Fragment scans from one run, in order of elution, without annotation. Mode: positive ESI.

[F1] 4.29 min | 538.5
95.0 = 42; 120.1 = 32; 155.1 = 37; 185.1 = 39; 190.9 = 40; 221.1 = 42; 223.6 = 35; 245.1 = 36; 263.1 = 33; 301.5 = 39; 312.5 = 39; 339.5 = 32; 367.5 = 39; 368.5 = 39; 374.8 = 44; 386.5 = 100; 389.0 = 32; 395.5 = 49; 471.5 = 42; 488.2 = 33; 507.8 = 32; 527.9 = 32

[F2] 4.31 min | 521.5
67.9 = 80; 120.1 = 61; 121.0 = 69; 145.1 = 70; 199.5 = 70; 220.6 = 84; 247.9 = 67; 249.0 = 63; 267.9 = 69; 284.4 = 71; 321.0 = 66; 339.5 = 70; 342.1 = 66; 350.9 = 74; 360.9 = 100; 364.6 = 86; 381.5 = 97; 386.0 = 67; 398.8 = 64; 426.4 = 76; 449.8 = 71; 451.5 = 79

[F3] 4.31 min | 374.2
82.5 = 45; 112.3 = 29; 141.0 = 31; 199.0 = 31; 214.7 = 27; 223.1 = 27; 238.9 = 31; 245.2 = 37; 249.9 = 41; 257.2 = 47; 261.1 = 28; 280.4 = 54; 285.8 = 51; 302.9 = 42; 314.9 = 29; 318.9 = 100; 329.0 = 51; 336.9 = 60; 338.9 = 32; 339.9 = 31; 354.9 = 57; 356.9 = 36

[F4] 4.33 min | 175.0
81.1 = 34; 82.8 = 22; 88.7 = 29; 97.2 = 32; 101.0 = 23; 103.0 = 26; 116.9 = 28; 120.9 = 47; 132.0 = 29; 134.0 = 29; 134.9 = 31; 136.0 = 26; 139.0 = 87; 141.0 = 39; 144.8 = 24; 148.0 = 25; 154.9 = 29; 157.0 = 100; 159.0 = 38; 165.5 = 45; 175.0 = 56; 175.0 = 24

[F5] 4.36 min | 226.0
98.0 = 50; 105.0 = 30; 112.9 = 28; 116.1 = 50; 121.0 = 43; 128.9 = 34; 134.9 = 43; 139.0 = 70; 139.5 = 30; 148.9 = 46; 152.0 = 42; 157.0 = 100; 159.0 = 41; 168.9 = 51; 175.0 = 94; 185.0 = 68; 185.0 = 45; 192.9 = 30; 193.0 = 51; 194.9 = 41; 195.1 = 50; 198.0 = 30

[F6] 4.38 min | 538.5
96.0 = 78; 132.4 = 100; 155.0 = 78; 169.1 = 84; 181.1 = 68; 209.6 = 93; 284.0 = 72; 312.5 = 84; 314.8 = 69; 321.9 = 74; 322.9 = 66; 340.0 = 85; 363.6 = 100; 396.4 = 66; 409.2 = 68; 419.8 = 66; 449.7 = 65; 454.0 = 76; 454.9 = 76; 462.2 = 72; 462.8 = 69; 496.2 = 74

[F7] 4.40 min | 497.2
104.6 = 32; 129.1 = 30; 179.3 = 30; 233.4 = 31; 291.9 = 29; 311.8 = 43; 332.0 = 30; 332.1 = 100; 332.9 = 29; 333.1 = 60; 350.1 = 57; 351.1 = 45; 352.1 = 32; 363.0 = 32; 370.9 = 36; 378.2 = 33; 382.3 = 33; 391.5 = 36; 416.1 = 31; 458.9 = 35; 483.1 = 32; 494.3 = 32

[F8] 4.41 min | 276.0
58.1 = 20; 92.0 = 20; 129.0 = 27; 149.0 = 35; 153.0 = 29; 170.0 = 26; 175.0 = 20; 180.9 = 41; 187.2 = 23; 189.0 = 21; 198.9 = 20; 208.9 = 30; 212.9 = 22; 216.9 = 62; 229.9 = 33; 231.0 = 22; 231.4 = 28; 233.9 = 20; 235.0 = 100; 235.9 = 22; 236.0 = 20; 260.2 = 31

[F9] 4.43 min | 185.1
98.5 = 24; 104.4 = 22; 116.9 = 22; 121.3 = 22; 123.0 = 26; 125.0 = 83; 127.9 = 25; 128.4 = 24; 134.0 = 100; 134.5 = 26; 134.9 = 22; 135.0 = 24; 136.9 = 25; 137.9 = 29; 143.0 = 58; 143.5 = 28; 144.0 = 25; 153.0 = 26; 164.0 = 23; 165.0 = 26; 169.9 = 30; 175.0 = 44

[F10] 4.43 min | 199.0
52.9 = 25; 64.8 = 18; 104.0 = 25; 111.2 = 22; 120.9 = 48; 123.0 = 26; 138.0 = 22; 138.9 = 62; 139.0 = 89; 140.0 = 27; 141.0 = 19; 145.0 = 22; 156.9 = 19; 157.0 = 100; 158.0 = 22; 159.0 = 32; 169.0 = 22; 175.0 = 100; 176.9 = 18; 178.0 = 21; 195.0 = 36; 198.9 = 22

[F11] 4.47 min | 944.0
49.2 = 27; 185.1 = 20; 201.1 = 33; 229.2 = 26; 286.2 = 37; 288.6 = 25; 358.2 = 22; 458.2 = 39; 460.3 = 25; 462.2 = 29; 485.8 = 21; 498.5 = 38; 509.2 = 21; 660.8 = 28; 690.1 = 37; 694.0 = 33; 708.8 = 28; 807.7 = 28; 849.4 = 29; 943.7 = 20; 944.0 = 100; 944.1 = 19

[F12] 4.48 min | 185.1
65.0 = 17; 98.0 = 15; 99.0 = 30; 105.0 = 18; 106.0 = 15; 107.4 = 19; 116.0 = 32; 116.9 = 17; 117.0 = 18; 125.0 = 25; 129.9 = 25; 132.0 = 18; 134.0 = 20; 134.9 = 20; 135.0 = 21; 139.0 = 17; 143.0 = 100; 143.5 = 17; 155.0 = 19; 157.0 = 16; 175.0 = 26; 182.0 = 26

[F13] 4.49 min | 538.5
95.0 = 50; 151.0 = 61; 176.0 = 57; 201.6 = 67; 249.5 = 64; 278.9 = 55; 279.9 = 58; 299.9 = 65; 306.2 = 57; 320.5 = 54; 321.1 = 62; 341.0 = 59; 342.9 = 63; 348.5 = 66; 349.0 = 53; 368.5 = 63; 376.5 = 62; 395.5 = 100; 402.3 = 57; 454.0 = 84; 454.9 = 74; 538.8 = 52

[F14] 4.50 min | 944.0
134.0 = 23; 151.0 = 27; 161.0 = 21; 169.2 = 24; 172.1 = 29; 218.0 = 36; 313.2 = 21; 338.0 = 36; 426.3 = 30; 444.2 = 19; 467.2 = 26; 630.7 = 27; 670.8 = 24; 674.7 = 22; 701.7 = 30; 731.7 = 21; 760.4 = 28; 775.7 = 20; 906.4 = 26; 940.6 = 21; 941.5 = 23; 944.0 = 100

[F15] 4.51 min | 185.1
59.7 = 22; 59.9 = 25; 67.1 = 30; 107.0 = 28; 116.0 = 29; 116.9 = 20; 118.9 = 30; 121.0 = 24; 125.0 = 100; 134.0 = 58; 134.9 = 25; 135.5 = 35; 137.6 = 27; 138.0 = 18; 139.0 = 27; 143.0 = 73; 155.0 = 30; 155.0 = 28; 173.0 = 27; 175.0 = 27; 177.0 = 25; 180.9 = 24

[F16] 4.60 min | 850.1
189.1 = 22; 226.1 = 29; 297.9 = 29; 307.0 = 25; 334.9 = 25; 394.1 = 27; 427.9 = 23; 430.3 = 24; 455.9 = 22; 473.8 = 30; 529.3 = 24; 532.2 = 23; 544.0 = 54; 553.7 = 23; 564.0 = 23; 592.7 = 24; 642.8 = 25; 662.2 = 40; 750.1 = 27; 808.0 = 100; 810.0 = 45; 812.7 = 22

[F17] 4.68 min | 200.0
53.3 = 36; 64.5 = 35; 90.5 = 31; 91.1 = 31; 103.9 = 31; 107.0 = 28; 113.1 = 33; 117.0 = 30; 123.5 = 34; 139.0 = 64; 140.0 = 41; 141.0 = 66; 157.0 = 47; 158.0 = 51; 160.0 = 32; 162.0 = 28; 175.0 = 100; 176.0 = 33; 177.0 = 70; 177.0 = 30; 178.0 = 29; 197.0 = 28

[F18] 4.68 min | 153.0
49.2 = 29; 62.6 = 60; 62.7 = 37; 80.1 = 37; 96.2 = 46; 116.9 = 40; 118.1 = 28; 134.9 = 100; 153.0 = 82

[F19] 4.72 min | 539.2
219.0 = 35; 225.4 = 31; 226.4 = 33; 250.9 = 31; 282.9 = 31; 292.5 = 33; 329.5 = 39; 332.1 = 49; 333.1 = 55; 333.1 = 63; 333.1 = 39; 339.5 = 55; 349.0 = 34; 356.1 = 49; 366.9 = 36; 374.1 = 100; 375.1 = 38; 395.5 = 49; 398.5 = 43; 403.3 = 39; 405.2 = 35; 442.5 = 41

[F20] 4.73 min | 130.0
114.0 = 49; 116.9 = 100

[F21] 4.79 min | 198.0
57.4 = 24; 81.9 = 30; 110.4 = 26; 117.0 = 24; 121.0 = 65; 122.9 = 40; 139.0 = 47; 140.0 = 31; 141.0 = 75; 142.0 = 23; 147.0 = 27; 151.0 = 33; 151.1 = 23; 157.0 = 43; 159.0 = 46; 169.0 = 26; 174.5 = 30; 175.0 = 100; 176.0 = 40; 177.0 = 65; 179.1 = 30; 195.0 = 32

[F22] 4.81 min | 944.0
172.1 = 47; 258.4 = 46; 272.1 = 49; 314.2 = 40; 321.9 = 40; 391.2 = 49; 412.2 = 40; 487.2 = 48; 495.2 = 41; 507.5 = 52; 508.0 = 54; 511.4 = 46; 692.7 = 56; 712.2 = 65; 744.9 = 43; 761.2 = 38; 845.4 = 37; 901.9 = 44; 911.7 = 55; 922.0 = 40; 944.0 = 100; 944.1 = 36

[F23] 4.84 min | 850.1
176.0 = 30; 227.9 = 37; 237.0 = 34; 275.0 = 37; 320.0 = 35; 365.0 = 27; 391.2 = 40; 432.0 = 38; 524.0 = 25; 568.2 = 29; 583.7 = 25; 676.0 = 26; 677.0 = 34; 680.4 = 41; 692.7 = 31; 694.0 = 27; 695.3 = 30; 742.1 = 33; 786.7 = 46; 807.8 = 34; 808.0 = 100; 809.0 = 73

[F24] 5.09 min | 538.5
123.0 = 49; 151.1 = 53; 164.1 = 46; 195.4 = 47; 218.9 = 57; 222.1 = 55; 247.9 = 48; 250.9 = 48; 314.8 = 46; 319.9 = 52; 335.3 = 60; 339.5 = 53; 340.0 = 48; 351.0 = 51; 359.9 = 56; 377.5 = 71; 395.5 = 100; 405.0 = 67; 413.4 = 49; 416.8 = 45; 424.5 = 66; 444.8 = 61

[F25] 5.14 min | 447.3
78.9 = 24; 151.0 = 21; 184.7 = 25; 203.1 = 24; 203.8 = 21; 204.9 = 26; 221.9 = 23; 230.6 = 26; 301.1 = 28; 342.9 = 21; 353.9 = 23; 355.9 = 32; 364.3 = 23; 379.9 = 27; 385.1 = 22; 386.9 = 23; 405.4 = 24; 405.9 = 25; 408.8 = 32; 430.8 = 25; 445.3 = 33; 447.3 = 100

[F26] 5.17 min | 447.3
210.9 = 27; 212.1 = 28; 227.2 = 19; 231.9 = 21; 248.9 = 19; 277.7 = 37; 341.1 = 19; 344.9 = 19; 348.5 = 21; 352.8 = 22; 354.9 = 20; 368.5 = 21; 384.3 = 22; 390.0 = 29; 393.2 = 25; 402.2 = 27; 407.0 = 22; 422.8 = 24; 429.8 = 27; 430.9 = 21; 438.9 = 33; 447.3 = 100

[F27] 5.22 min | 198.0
47.6 = 36; 60.0 = 37; 97.4 = 36; 122.9 = 92; 126.0 = 34; 134.9 = 41; 139.0 = 65; 141.0 = 78; 141.0 = 36; 144.9 = 35; 145.0 = 35; 149.4 = 35; 153.0 = 43; 154.9 = 34; 157.0 = 88; 159.0 = 86; 175.0 = 100; 176.0 = 65; 177.0 = 34; 182.0 = 50; 191.9 = 62; 194.0 = 36

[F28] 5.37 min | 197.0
46.7 = 24; 59.9 = 26; 102.0 = 33; 114.0 = 32; 117.0 = 29; 121.0 = 25; 122.0 = 22; 122.9 = 23; 125.9 = 37; 131.1 = 28; 134.9 = 24; 139.0 = 47; 141.0 = 22; 146.1 = 22; 157.0 = 50; 157.0 = 23; 159.0 = 46; 168.1 = 23; 175.0 = 100; 177.0 = 37; 189.0 = 22; 193.0 = 22

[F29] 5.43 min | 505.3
193.6 = 18; 246.1 = 21; 256.9 = 30; 263.1 = 22; 282.9 = 26; 305.5 = 17; 310.9 = 21; 313.2 = 19; 324.8 = 22; 335.1 = 24; 339.1 = 35; 367.9 = 28; 375.8 = 21; 406.9 = 20; 407.8 = 36; 412.9 = 20; 417.2 = 19; 441.2 = 20; 447.5 = 30; 449.8 = 35; 470.2 = 18; 505.3 = 100

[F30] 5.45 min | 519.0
151.0 = 63; 176.0 = 76; 212.0 = 59; 237.0 = 63; 239.0 = 62; 249.1 = 65; 252.1 = 67; 290.9 = 58; 298.4 = 65; 299.5 = 67; 313.0 = 67; 321.9 = 63; 329.9 = 62; 358.2 = 59; 371.4 = 78; 411.9 = 61; 433.9 = 59; 434.3 = 78; 447.3 = 100; 448.3 = 89; 452.0 = 65; 519.3 = 62

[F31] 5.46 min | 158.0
51.0 = 35; 89.0 = 30; 116.0 = 85; 116.6 = 35; 116.9 = 24; 117.5 = 52; 125.0 = 56; 125.5 = 26; 127.0 = 16; 134.0 = 100; 134.9 = 39; 135.0 = 26; 135.6 = 21; 138.9 = 12; 143.0 = 40; 143.5 = 42; 153.0 = 36; 153.9 = 18

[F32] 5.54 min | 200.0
75.7 = 25; 100.2 = 25; 107.0 = 30; 108.1 = 26; 116.9 = 28; 116.9 = 25; 122.9 = 50; 124.0 = 24; 129.0 = 26; 135.0 = 29; 136.9 = 29; 139.0 = 100; 150.0 = 34; 151.0 = 28; 153.0 = 28; 159.0 = 46; 169.0 = 34; 171.1 = 24; 175.0 = 75; 176.0 = 31; 177.0 = 31; 178.1 = 25

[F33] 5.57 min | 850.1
159.0 = 26; 246.9 = 30; 291.2 = 24; 308.0 = 30; 370.9 = 28; 399.7 = 24; 473.8 = 26; 513.3 = 28; 532.9 = 24; 543.9 = 23; 607.2 = 28; 651.2 = 28; 666.7 = 29; 676.0 = 39; 685.7 = 46; 686.2 = 24; 694.0 = 26; 716.7 = 24; 737.7 = 24; 756.7 = 28; 808.0 = 100; 808.1 = 26

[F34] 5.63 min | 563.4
185.1 = 23; 215.0 = 19; 237.0 = 23; 250.1 = 22; 309.4 = 28; 314.8 = 23; 329.3 = 24; 371.2 = 19; 384.8 = 25; 404.9 = 32; 409.8 = 28; 420.2 = 24; 424.4 = 23; 428.9 = 30; 460.3 = 34; 473.3 = 32; 477.3 = 26; 480.9 = 20; 494.4 = 28; 528.3 = 23; 548.5 = 26; 563.4 = 100

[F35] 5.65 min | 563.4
125.1 = 20; 141.0 = 24; 213.1 = 23; 351.8 = 22; 357.9 = 21; 360.9 = 17; 372.4 = 18; 388.8 = 19; 391.3 = 31; 397.9 = 22; 413.9 = 19; 420.8 = 21; 448.6 = 27; 450.8 = 20; 468.9 = 30; 488.8 = 26; 505.1 = 20; 505.8 = 23; 520.8 = 19; 547.5 = 18; 557.1 = 17; 563.4 = 100

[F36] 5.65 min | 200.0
61.0 = 43; 63.6 = 29; 65.0 = 20; 89.1 = 22; 101.4 = 20; 112.4 = 26; 116.9 = 36; 121.0 = 70; 122.9 = 54; 139.0 = 45; 141.0 = 88; 150.4 = 29; 153.3 = 20; 157.0 = 32; 157.0 = 38; 159.0 = 59; 163.9 = 22; 168.7 = 25; 175.0 = 76; 176.0 = 32; 177.0 = 100; 200.3 = 25

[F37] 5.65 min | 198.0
62.7 = 22; 70.4 = 18; 75.2 = 19; 120.8 = 24; 120.9 = 38; 122.9 = 25; 139.0 = 29; 139.9 = 30; 141.0 = 78; 151.0 = 24; 157.0 = 37; 158.0 = 43; 159.0 = 39; 159.0 = 24; 160.9 = 22; 171.0 = 27; 174.8 = 26; 175.0 = 100; 176.0 = 28; 177.0 = 48; 184.5 = 31; 195.7 = 19

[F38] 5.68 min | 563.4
199.6 = 25; 231.1 = 28; 235.1 = 19; 320.4 = 24; 344.7 = 26; 352.9 = 25; 360.3 = 18; 368.2 = 20; 383.4 = 26; 405.0 = 17; 429.3 = 26; 434.8 = 19; 435.9 = 21; 437.2 = 19; 445.1 = 19; 455.2 = 22; 463.0 = 20; 480.3 = 17; 546.0 = 26; 563.3 = 21; 563.4 = 100; 563.4 = 21

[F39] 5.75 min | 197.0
74.9 = 17; 76.4 = 18; 103.2 = 25; 112.7 = 18; 122.9 = 22; 139.0 = 46; 140.0 = 16; 140.9 = 15; 157.0 = 41; 157.0 = 100; 159.0 = 21; 159.1 = 17; 167.0 = 17; 169.1 = 20; 175.0 = 55; 176.0 = 25; 177.0 = 21; 183.0 = 20; 188.0 = 25; 190.0 = 21; 193.0 = 21; 195.0 = 17

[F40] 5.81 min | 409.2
105.1 = 23; 134.9 = 23; 143.0 = 21; 163.6 = 21; 169.0 = 21; 198.5 = 24; 234.9 = 22; 273.0 = 19; 274.8 = 23; 277.1 = 22; 296.8 = 20; 300.9 = 25; 300.9 = 25; 305.8 = 24; 328.9 = 19; 340.0 = 19; 359.3 = 21; 369.9 = 26; 389.9 = 20; 398.9 = 21; 407.2 = 21; 409.2 = 100

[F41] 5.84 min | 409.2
55.2 = 6; 72.1 = 6; 97.5 = 6; 98.4 = 5; 99.0 = 6; 102.0 = 6; 139.0 = 6; 158.6 = 6; 227.1 = 7; 242.9 = 6; 267.6 = 6; 289.1 = 10; 308.9 = 7; 342.2 = 8; 343.2 = 7; 349.0 = 6; 350.9 = 9; 361.9 = 6; 370.9 = 12; 383.2 = 6; 409.0 = 6; 409.2 = 100

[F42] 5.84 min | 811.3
121.4 = 3; 214.5 = 3; 216.9 = 4; 218.1 = 4; 263.4 = 3; 327.0 = 3; 330.7 = 3; 358.5 = 3; 380.1 = 3; 407.4 = 3; 408.4 = 3; 425.1 = 100; 425.9 = 4; 426.1 = 30; 426.2 = 3; 426.9 = 3; 427.1 = 22; 428.1 = 6; 521.4 = 3; 544.8 = 4; 596.8 = 3; 650.4 = 3

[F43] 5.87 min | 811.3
109.9 = 5; 112.6 = 4; 273.6 = 4; 292.5 = 4; 325.5 = 5; 347.2 = 5; 395.0 = 4; 409.2 = 5; 424.9 = 4; 425.1 = 100; 425.9 = 9; 426.1 = 21; 427.1 = 12; 427.2 = 5; 428.1 = 11; 428.2 = 7; 509.0 = 4; 584.8 = 4; 601.3 = 4; 609.7 = 5; 631.6 = 5; 693.7 = 4

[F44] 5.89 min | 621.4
156.5 = 15; 188.8 = 9; 271.2 = 14; 293.9 = 10; 302.7 = 12; 352.1 = 13; 400.8 = 27; 404.8 = 16; 409.2 = 39; 410.2 = 15; 411.8 = 17; 457.7 = 13; 482.4 = 17; 488.9 = 13; 489.8 = 16; 532.3 = 14; 534.8 = 11; 535.8 = 11; 564.4 = 18; 564.8 = 15; 621.4 = 100; 621.5 = 20

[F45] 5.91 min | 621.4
115.1 = 20; 218.0 = 21; 225.2 = 17; 259.5 = 17; 261.6 = 17; 294.9 = 16; 296.9 = 18; 327.0 = 17; 350.9 = 16; 366.0 = 16; 375.2 = 23; 387.2 = 18; 409.1 = 23; 417.3 = 21; 443.8 = 16; 456.3 = 21; 457.9 = 19; 472.2 = 16; 540.6 = 19; 565.3 = 17; 621.4 = 100; 621.6 = 24

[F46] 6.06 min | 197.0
65.4 = 43; 85.1 = 36; 100.7 = 28; 120.9 = 35; 122.0 = 31; 122.9 = 37; 132.1 = 31; 139.0 = 38; 141.0 = 31; 151.1 = 40; 157.0 = 100; 158.0 = 28; 158.9 = 26; 159.0 = 58; 161.0 = 36; 168.1 = 36; 172.0 = 27; 174.0 = 24; 175.0 = 72; 177.0 = 85; 184.8 = 33; 196.9 = 33

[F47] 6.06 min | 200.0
83.7 = 20; 103.9 = 15; 106.8 = 16; 117.9 = 16; 122.9 = 17; 127.1 = 19; 134.1 = 20; 134.9 = 19; 137.0 = 19; 139.0 = 20; 139.9 = 16; 141.0 = 16; 157.0 = 41; 157.0 = 16; 159.0 = 24; 169.0 = 24; 174.7 = 18; 175.0 = 100; 177.0 = 15; 180.9 = 19; 184.1 = 18; 185.1 = 16

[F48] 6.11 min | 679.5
292.9 = 15; 293.1 = 21; 318.9 = 14; 372.9 = 16; 407.3 = 13; 488.8 = 12; 488.8 = 18; 506.8 = 14; 510.8 = 13; 528.9 = 18; 535.1 = 16; 550.7 = 18; 552.8 = 13; 553.8 = 14; 558.1 = 17; 562.2 = 20; 576.7 = 13; 586.5 = 16; 597.7 = 12; 677.5 = 16; 679.2 = 14; 679.5 = 100

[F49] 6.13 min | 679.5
276.0 = 13; 330.1 = 20; 368.1 = 14; 372.0 = 15; 396.2 = 12; 442.1 = 16; 463.2 = 7; 473.1 = 17; 487.3 = 15; 488.9 = 14; 499.8 = 15; 536.8 = 12; 548.8 = 13; 564.0 = 20; 578.7 = 14; 592.1 = 20; 624.8 = 19; 660.8 = 7; 671.3 = 5; 679.5 = 100; 679.5 = 16

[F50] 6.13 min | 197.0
46.1 = 53; 68.2 = 32; 88.0 = 40; 98.7 = 46; 100.8 = 48; 100.8 = 11; 114.4 = 37; 121.0 = 45; 130.1 = 41; 132.2 = 48; 139.0 = 59; 140.9 = 57; 141.0 = 48; 157.0 = 65; 158.0 = 71; 159.2 = 18; 169.0 = 38; 175.0 = 100; 176.0 = 48; 177.0 = 42; 181.0 = 47; 194.9 = 33

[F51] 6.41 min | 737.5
293.9 = 17; 303.2 = 20; 337.9 = 22; 347.2 = 23; 361.1 = 26; 361.2 = 18; 409.2 = 18; 429.9 = 24; 437.3 = 22; 464.8 = 29; 478.7 = 21; 495.2 = 32; 508.7 = 22; 553.8 = 20; 587.7 = 25; 600.8 = 18; 602.7 = 28; 607.7 = 37; 616.8 = 20; 654.7 = 32; 737.4 = 20; 737.5 = 100

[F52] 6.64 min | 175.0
62.4 = 48; 107.0 = 29; 116.2 = 53; 118.1 = 41; 131.1 = 42; 138.9 = 29; 139.9 = 46; 143.0 = 55; 143.1 = 30; 144.0 = 43; 157.0 = 100; 157.0 = 18; 160.1 = 55; 175.0 = 40

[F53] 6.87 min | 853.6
108.0 = 31; 159.0 = 26; 166.9 = 21; 265.1 = 27; 502.3 = 25; 571.5 = 29; 621.7 = 19; 630.5 = 21; 634.7 = 14; 647.4 = 15; 647.8 = 18; 676.0 = 18; 676.8 = 15; 677.7 = 14; 700.8 = 21; 749.3 = 27; 755.0 = 17; 808.0 = 53; 809.0 = 20; 817.8 = 14; 850.6 = 20; 853.6 = 100

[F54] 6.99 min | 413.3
137.1 = 87; 144.1 = 76; 231.0 = 69; 252.9 = 100; 284.9 = 83; 318.8 = 67; 319.0 = 43; 328.2 = 54; 343.1 = 59; 347.8 = 43; 370.1 = 61; 372.2 = 44; 383.5 = 43; 388.3 = 89; 388.9 = 56; 413.3 = 67

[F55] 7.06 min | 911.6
263.2 = 44; 315.2 = 24; 364.8 = 32; 404.9 = 22; 428.1 = 24; 446.2 = 24; 480.8 = 29; 482.8 = 38; 516.8 = 29; 536.2 = 29; 545.4 = 27; 555.1 = 28; 562.8 = 45; 597.8 = 23; 616.7 = 22; 645.7 = 34; 679.5 = 35; 708.1 = 25; 744.2 = 26; 798.5 = 24; 907.5 = 22; 911.6 = 100

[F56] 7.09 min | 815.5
184.1 = 25; 190.9 = 25; 200.1 = 28; 219.1 = 28; 271.2 = 31; 274.9 = 26; 283.0 = 36; 283.1 = 32; 288.9 = 39; 364.8 = 26; 400.2 = 22; 407.2 = 21; 420.8 = 26; 472.8 = 23; 486.4 = 34; 591.2 = 28; 618.7 = 22; 644.8 = 26; 681.5 = 22; 720.5 = 26; 737.0 = 23; 815.5 = 100

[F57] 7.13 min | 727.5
89.5 = 25; 153.1 = 23; 183.8 = 18; 201.1 = 19; 218.1 = 19; 226.9 = 26; 244.1 = 19; 312.3 = 26; 362.9 = 31; 401.2 = 23; 413.8 = 22; 482.8 = 21; 576.8 = 24; 611.3 = 21; 635.1 = 21; 641.3 = 43; 659.1 = 25; 682.0 = 22; 717.2 = 25; 725.9 = 29; 727.5 = 100; 727.6 = 22

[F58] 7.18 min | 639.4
109.9 = 21; 165.1 = 24; 177.1 = 18; 182.3 = 20; 199.1 = 18; 215.1 = 19; 225.1 = 29; 299.1 = 18; 301.1 = 19; 302.1 = 28; 331.2 = 20; 369.2 = 17; 377.2 = 17; 412.8 = 17; 435.8 = 18; 508.3 = 23; 553.3 = 19; 590.4 = 18; 603.3 = 22; 636.4 = 17; 639.4 = 100; 639.5 = 24

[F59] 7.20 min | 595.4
161.0 = 11; 168.8 = 13; 221.0 = 13; 227.1 = 13; 262.1 = 11; 263.1 = 10; 285.2 = 13; 287.2 = 14; 305.1 = 10; 347.2 = 11; 360.4 = 13; 364.8 = 13; 376.2 = 16; 433.3 = 10; 459.2 = 12; 460.8 = 13; 509.4 = 11; 533.3 = 12; 545.9 = 17; 566.8 = 12; 571.3 = 10; 595.4 = 100

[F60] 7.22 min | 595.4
145.4 = 20; 170.1 = 23; 207.1 = 22; 277.2 = 22; 279.2 = 19; 296.2 = 22; 310.3 = 20; 330.9 = 26; 346.9 = 26; 379.1 = 20; 400.8 = 19; 410.6 = 22; 429.9 = 19; 483.3 = 24; 501.2 = 22; 509.3 = 25; 523.3 = 27; 573.3 = 29; 592.4 = 24; 593.2 = 20; 593.3 = 19; 595.4 = 100

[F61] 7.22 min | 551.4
95.7 = 22; 101.1 = 20; 143.0 = 16; 156.1 = 18; 161.0 = 21; 162.9 = 16; 186.1 = 17; 205.1 = 18; 227.1 = 20; 257.1 = 16; 277.8 = 16; 278.1 = 17; 287.1 = 26; 291.2 = 16; 293.9 = 16; 309.7 = 24; 331.2 = 17; 427.3 = 19; 462.3 = 16; 465.3 = 16; 466.2 = 16; 551.4 = 100

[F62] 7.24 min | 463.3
72.2 = 38; 73.7 = 15; 148.1 = 32; 156.1 = 30; 179.1 = 31; 214.0 = 23; 216.9 = 24; 242.9 = 28; 262.1 = 21; 335.2 = 22; 381.1 = 25; 390.8 = 20; 392.1 = 38; 412.3 = 32; 419.2 = 22; 437.2 = 20; 445.4 = 30; 460.3 = 28; 463.2 = 17; 463.3 = 23; 463.3 = 100; 463.3 = 23

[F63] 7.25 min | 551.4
136.9 = 18; 162.9 = 14; 171.1 = 15; 194.9 = 18; 211.1 = 15; 215.1 = 18; 230.9 = 13; 263.1 = 15; 289.9 = 22; 310.2 = 15; 329.8 = 14; 347.0 = 16; 362.9 = 17; 407.2 = 15; 410.8 = 15; 420.2 = 16; 442.0 = 18; 466.3 = 14; 549.1 = 13; 549.3 = 16; 549.8 = 16; 551.4 = 100

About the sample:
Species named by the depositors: Actinomyces
MS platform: maXis
Dataset: ICBG Stuffs Upload
Accession: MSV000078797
